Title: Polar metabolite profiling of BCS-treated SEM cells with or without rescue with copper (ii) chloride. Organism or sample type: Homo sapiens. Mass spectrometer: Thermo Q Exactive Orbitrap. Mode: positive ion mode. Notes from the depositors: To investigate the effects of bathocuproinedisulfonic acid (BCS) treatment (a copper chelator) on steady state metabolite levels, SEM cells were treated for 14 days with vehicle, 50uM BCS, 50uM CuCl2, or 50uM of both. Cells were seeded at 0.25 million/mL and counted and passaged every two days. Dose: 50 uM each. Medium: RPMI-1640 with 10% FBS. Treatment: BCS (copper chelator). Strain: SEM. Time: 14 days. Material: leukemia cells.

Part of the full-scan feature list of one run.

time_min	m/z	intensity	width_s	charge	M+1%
8.35	117.113	4.5e5	13	-	-
8.35	192.087	3.4e5	18	-	-
8.35	153.090	3.0e5	16	-	-
8.38	319.076	5.9e5	10	-	-
8.38	810.128	2.2e5	12	-	-
8.38	198.185	7.9e4	19	-	-
8.40	236.014	4.0e5	19	-	-
8.40	236.113	1.3e5	14	-	-
8.40	433.094	7.2e4	15	-	-
8.43	322.105	2.2e5	11	-	-
8.43	332.075	8.8e4	8	-	-
8.43	236.150	8.4e4	15	-	-
8.45	277.102	5.5e5	18	-	-
8.45	162.076	4.4e5	25	-	-
8.45	250.051	3.0e5	28	-	-
8.45	185.963	2.0e5	14	-	-
8.45	552.039	1.8e5	18	-	-
8.45	181.122	6.4e4	12	-	-
8.45	302.243	6.4e4	12	-	-
8.48	314.084	5.0e5	11	-	-
8.48	123.989	2.5e5	15	-	-
8.48	134.045	2.2e5	22	-	-
8.48	213.087	1.6e5	17	-	-
8.48	143.995	9.1e4	9	-	-
8.48	330.058	7.7e4	8	-	-
8.48	302.098	7.7e4	11	-	-
8.48	341.083	7.5e4	6	-	-
8.50	247.140	5.0e5	14	-	-
8.50	666.129	2.8e5	11	1	37
8.50	301.031	1.7e5	9	-	-
8.50	281.106	8.3e4	8	-	-
8.53	291.068	1.3e5	17	-	-
8.53	307.026	1.1e5	11	-	-
8.53	275.124	8.9e4	9	-	-
8.53	252.997	8.3e4	16	-	-
8.53	302.070	6.5e4	6	-	-
8.53	143.107	6.1e4	11	-	-
8.55	261.058	5.3e5	16	-	-
8.55	231.047	4.3e5	9	-	-
8.55	347.057	1.8e5	19	-	-
